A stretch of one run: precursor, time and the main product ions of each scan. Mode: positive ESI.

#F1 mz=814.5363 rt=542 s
{814.535, 999}  {812.559, 323}
{812.057, 337}  {811.593, 26}
{795.545, 22}  {792.030, 58}
{791.522, 35}  {762.532, 25}
{679.463, 27}  {583.395, 26}
{554.370, 39}  {487.322, 25}
{337.101, 29}  {305.867, 32}
{287.180, 27}  {229.142, 26}
{203.125, 50}  {175.132, 37}
{117.089, 35}  {101.095, 24}
{99.079, 34}  {87.043, 143}

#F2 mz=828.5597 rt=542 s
{828.549, 776}  {826.588, 530}
{826.048, 254}  {679.455, 439}
{621.424, 303}  {587.554, 424}
{561.362, 333}  {545.355, 276}
{505.338, 447}  {447.296, 254}
{389.254, 325}  {331.235, 261}
{273.191, 288}  {233.172, 552}
{186.123, 534}  {175.131, 636}
{157.123, 450}  {117.090, 999}
{115.073, 534}  {99.080, 518}
{87.042, 484}  {81.030, 344}

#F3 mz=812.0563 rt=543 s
{812.061, 999}  {810.081, 181}
{809.586, 114}  {809.560, 81}
{792.032, 274}  {791.534, 280}
{763.026, 82}  {587.546, 74}
{505.339, 78}  {487.317, 90}
{447.291, 76}  {417.250, 99}
{409.767, 105}  {337.102, 76}
{203.129, 76}  {184.072, 84}
{175.132, 118}  {145.081, 75}
{117.089, 113}  {99.079, 101}
{87.043, 567}  {81.032, 78}

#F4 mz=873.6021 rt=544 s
{873.603, 999}  {871.631, 191}
{871.575, 65}  {871.131, 216}
{870.615, 41}  {870.102, 24}
{822.225, 30}  {800.410, 26}
{795.539, 25}  {587.550, 35}
{480.821, 20}  {337.096, 30}
{331.729, 25}  {287.185, 24}
{286.857, 21}  {273.178, 27}
{233.171, 37}  {188.056, 23}
{117.088, 58}  {115.070, 24}
{101.094, 20}  {87.044, 35}

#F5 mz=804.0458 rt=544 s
{800.541, 68}  {800.034, 76}
{745.845, 77}  {661.452, 70}
{316.207, 88}  {291.214, 70}
{287.182, 107}  {261.168, 69}
{258.162, 209}  {233.170, 104}
{229.142, 80}  {203.129, 217}
{200.124, 159}  {175.131, 209}
{145.080, 81}  {137.105, 140}
{117.090, 351}  {115.075, 91}
{101.091, 89}  {99.077, 73}
{87.042, 999}  {81.030, 260}

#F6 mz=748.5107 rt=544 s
{748.516, 999}  {746.853, 70}
{746.540, 140}  {746.178, 149}
{746.040, 152}  {745.856, 330}
{745.515, 446}  {745.177, 899}
{744.839, 671}  {561.357, 86}
{389.249, 85}  {331.222, 79}
{273.190, 65}  {253.844, 108}
{244.162, 77}  {243.160, 72}
{233.177, 66}  {175.136, 135}
{157.122, 96}  {117.088, 267}
{108.085, 71}  {87.042, 111}

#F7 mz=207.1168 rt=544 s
{167.095, 33}  {166.098, 264}
{165.112, 999}  {164.121, 31}
{150.058, 74}  {149.088, 31}
{148.087, 507}  {146.060, 33}
{125.072, 105}  {124.086, 233}
{83.058, 122}

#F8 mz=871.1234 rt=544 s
{871.124, 999}  {869.544, 142}
{868.527, 101}  {867.596, 258}
{867.551, 135}  {853.583, 201}
{787.033, 118}  {786.522, 115}
{786.023, 120}  {621.419, 204}
{505.344, 199}  {447.297, 106}
{368.262, 113}  {337.101, 135}
{302.705, 101}  {291.221, 108}
{233.170, 191}  {232.187, 123}
{175.133, 376}  {117.091, 439}
{101.095, 118}  {87.044, 103}

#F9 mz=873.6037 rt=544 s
{873.606, 999}  {871.625, 272}
{871.543, 30}  {871.252, 19}
{871.126, 245}  {870.593, 28}
{822.564, 36}  {787.027, 19}
{679.459, 24}  {563.369, 21}
{389.271, 21}  {344.900, 19}
{337.124, 18}  {273.184, 24}
{233.173, 42}  {207.126, 20}
{175.134, 27}  {159.133, 21}
{157.123, 23}  {157.099, 20}
{117.089, 109}  {81.029, 29}

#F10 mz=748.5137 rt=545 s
{748.515, 999}  {746.533, 170}
{746.189, 72}  {746.029, 130}
{745.849, 166}  {745.515, 422}
{745.175, 592}  {744.847, 321}
{581.453, 52}  {505.335, 49}
{273.195, 48}  {244.162, 57}
{233.173, 88}  {186.122, 84}
{175.133, 59}  {166.127, 46}
{157.119, 54}  {117.088, 104}
{101.092, 57}  {99.079, 86}
{87.043, 94}  {81.029, 54}

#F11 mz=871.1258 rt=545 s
{871.129, 999}  {869.161, 184}
{868.650, 92}  {866.588, 88}
{795.542, 118}  {786.522, 103}
{786.019, 131}  {785.542, 164}
{737.497, 146}  {679.465, 205}
{621.414, 79}  {532.413, 76}
{505.327, 114}  {447.307, 96}
{365.138, 87}  {337.108, 85}
{331.217, 96}  {313.197, 194}
{291.213, 159}  {233.184, 100}
{175.131, 264}  {117.089, 114}

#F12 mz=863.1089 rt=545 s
{835.584, 211}  {622.448, 168}
{621.419, 225}  {505.346, 157}
{447.288, 277}  {418.285, 148}
{337.094, 140}  {331.709, 180}
{331.229, 160}  {302.207, 183}
{291.220, 294}  {244.167, 371}
{233.173, 431}  {215.149, 205}
{186.123, 328}  {176.133, 140}
{175.132, 999}  {157.119, 183}
{117.090, 982}  {115.077, 251}
{101.094, 191}  {99.080, 274}

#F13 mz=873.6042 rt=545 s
{873.604, 999}  {871.736, 10}
{871.630, 220}  {871.130, 215}
{870.615, 25}  {870.124, 13}
{869.673, 16}  {849.608, 12}
{823.236, 13}  {822.901, 16}
{795.537, 18}  {735.490, 11}
{728.498, 12}  {559.511, 21}
{505.335, 25}  {487.323, 10}
{389.255, 25}  {233.171, 12}
{186.122, 19}  {175.132, 53}
{117.090, 38}  {99.079, 18}

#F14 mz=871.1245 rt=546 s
{871.123, 999}  {869.152, 106}
{868.648, 91}  {853.592, 119}
{738.493, 82}  {737.503, 116}
{680.452, 104}  {621.418, 126}
{583.386, 80}  {505.330, 214}
{447.298, 98}  {438.281, 84}
{389.248, 147}  {313.208, 92}
{302.207, 86}  {233.174, 173}
{175.132, 227}  {173.117, 76}
{157.102, 76}  {117.090, 219}
{115.076, 111}  {99.077, 96}

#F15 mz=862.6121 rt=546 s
{859.583, 127}  {853.581, 106}
{679.460, 128}  {621.414, 176}
{563.373, 104}  {476.845, 123}
{447.295, 124}  {389.258, 145}
{331.226, 209}  {302.206, 271}
{291.215, 105}  {273.184, 322}
{244.167, 243}  {233.174, 380}
{215.144, 411}  {186.123, 409}
{175.132, 662}  {159.138, 134}
{117.090, 999}  {115.074, 231}
{99.080, 141}  {81.030, 106}

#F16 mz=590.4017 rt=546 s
{590.402, 247}  {588.551, 462}
{587.547, 999}

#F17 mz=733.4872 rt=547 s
{733.494, 999}  {731.516, 296}
{731.069, 72}  {731.010, 392}
{729.553, 78}  {710.997, 77}
{710.500, 111}  {563.368, 70}
{447.296, 73}  {421.237, 81}
{331.241, 76}  {302.708, 85}
{264.188, 100}  {206.142, 99}
{177.117, 95}  {175.133, 115}
{158.131, 81}  {157.123, 284}
{137.106, 82}  {117.090, 150}
{99.080, 163}  {87.041, 133}

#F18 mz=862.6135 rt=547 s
{853.591, 147}  {737.498, 147}
{679.459, 173}  {621.417, 156}
{563.379, 231}  {505.329, 187}
{447.299, 139}  {389.258, 228}
{360.248, 207}  {331.231, 200}
{302.211, 430}  {273.188, 255}
{244.163, 457}  {233.174, 387}
{215.144, 501}  {186.123, 384}
{175.132, 822}  {157.124, 154}
{117.089, 999}  {115.074, 241}
{101.093, 305}  {99.079, 295}

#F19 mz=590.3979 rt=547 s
{590.401, 295}  {588.552, 421}
{587.548, 999}  {587.467, 42}
{310.312, 35}

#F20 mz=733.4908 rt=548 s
{733.489, 999}  {731.572, 75}
{731.508, 272}  {731.009, 279}
{729.998, 74}  {710.993, 63}
{421.228, 70}  {380.253, 88}
{371.245, 73}  {337.102, 58}
{235.162, 85}  {233.172, 72}
{215.164, 81}  {175.132, 148}
{157.122, 153}  {118.092, 57}
{117.090, 91}  {115.073, 75}
{101.093, 97}  {99.076, 69}
{87.040, 57}  {81.030, 125}

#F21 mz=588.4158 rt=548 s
{586.524, 355}  {585.450, 470}
{583.395, 520}  {582.167, 306}
{539.399, 306}  {509.115, 396}
{505.322, 504}  {445.366, 314}
{418.240, 306}  {331.210, 495}
{303.152, 413}  {302.207, 545}
{267.180, 867}  {247.834, 454}
{233.177, 306}  {186.124, 925}
{175.132, 735}  {157.107, 487}
{117.088, 999}  {115.074, 388}
{81.031, 363}

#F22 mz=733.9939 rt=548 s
{733.992, 999}  {732.020, 81}
{731.512, 298}  {731.442, 82}
{731.015, 178}  {730.546, 45}
{711.001, 55}  {710.491, 89}
{447.239, 45}  {389.268, 53}
{297.259, 45}  {291.213, 82}
{264.190, 69}  {206.139, 78}
{175.134, 113}  {157.121, 239}
{137.106, 45}  {117.089, 155}
{108.083, 44}  {99.078, 187}
{87.041, 90}  {81.029, 83}

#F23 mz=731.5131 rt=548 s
{731.510, 759}  {729.506, 277}
{729.005, 590}  {728.830, 166}
{728.501, 999}  {727.978, 504}
{711.506, 145}  {710.480, 145}
{705.475, 178}  {682.469, 138}
{419.311, 129}  {349.263, 163}
{337.100, 372}  {291.222, 135}
{233.173, 212}  {186.122, 237}
{175.129, 212}  {166.129, 163}
{157.123, 369}  {99.079, 310}
{87.042, 397}  {81.032, 151}

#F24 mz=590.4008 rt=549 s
{590.402, 699}  {588.552, 425}
{587.548, 999}  {310.310, 44}
{273.185, 48}  {215.147, 36}
{175.134, 35}  {117.089, 32}
{81.031, 37}

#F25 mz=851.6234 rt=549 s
{807.997, 230}  {805.531, 132}
{411.283, 98}  {350.274, 117}
{349.752, 100}  {349.272, 140}
{320.740, 157}  {307.266, 119}
{291.212, 332}  {262.195, 481}
{233.175, 612}  {204.156, 336}
{195.151, 106}  {184.134, 94}
{175.133, 799}  {157.120, 281}
{137.105, 255}  {117.090, 999}
{115.071, 238}  {108.086, 251}
{99.079, 370}  {87.043, 325}

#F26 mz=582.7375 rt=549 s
{579.533, 452}  {545.367, 423}
{483.352, 387}  {467.807, 554}
{466.321, 467}  {447.297, 474}
{438.296, 518}  {409.273, 510}
{390.256, 394}  {389.253, 525}
{337.097, 481}  {331.225, 445}
{273.188, 992}  {248.163, 766}
{247.837, 467}  {233.178, 547}
{215.144, 525}  {175.131, 737}
{117.091, 919}  {115.074, 503}
{99.078, 576}  {81.029, 999}

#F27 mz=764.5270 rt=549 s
{764.529, 999}  {762.875, 302}
{762.531, 185}  {762.197, 84}
{761.864, 88}  {738.508, 52}
{737.496, 57}  {679.458, 63}
{583.401, 79}  {505.354, 65}
{496.333, 54}  {447.297, 61}
{389.253, 70}  {345.233, 68}
{337.106, 70}  {325.226, 69}
{305.872, 103}  {233.173, 69}
{186.120, 110}  {117.092, 123}
{101.071, 62}  {87.042, 67}

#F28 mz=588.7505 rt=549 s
{585.472, 500}  {582.736, 709}
{563.371, 644}  {506.346, 612}
{505.335, 467}  {447.311, 435}
{389.250, 999}  {351.220, 548}
{337.111, 475}  {310.310, 911}
{273.175, 411}  {267.182, 540}
{248.168, 701}  {233.176, 612}
{228.815, 459}  {186.124, 943}
{175.132, 580}  {157.101, 822}
{99.079, 467}  {87.041, 379}

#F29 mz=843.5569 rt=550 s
{843.557, 999}  {841.908, 68}
{841.578, 493}  {841.239, 117}
{841.089, 287}  {841.019, 43}
{840.953, 33}  {840.901, 132}
{840.596, 72}  {839.929, 30}
{821.562, 30}  {821.067, 71}
{820.552, 89}  {389.256, 33}
{365.136, 42}  {337.102, 46}
{316.199, 31}  {203.127, 46}
{200.119, 49}  {115.070, 37}
{99.076, 47}  {87.043, 176}

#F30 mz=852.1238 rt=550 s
{808.006, 270}  {805.517, 124}
{541.387, 117}  {474.354, 100}
{426.318, 140}  {378.280, 106}
{349.256, 273}  {320.230, 132}
{291.216, 430}  {262.194, 294}
{233.175, 863}  {204.154, 313}
{175.134, 999}  {173.113, 124}
{159.136, 107}  {137.104, 128}
{117.090, 767}  {115.074, 435}
{108.084, 224}  {101.093, 138}
{99.079, 170}  {87.042, 324}

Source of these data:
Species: Homo sapiens
Instrument: maXis
Sample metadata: material: feces
Data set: Danone fermentation study
Repository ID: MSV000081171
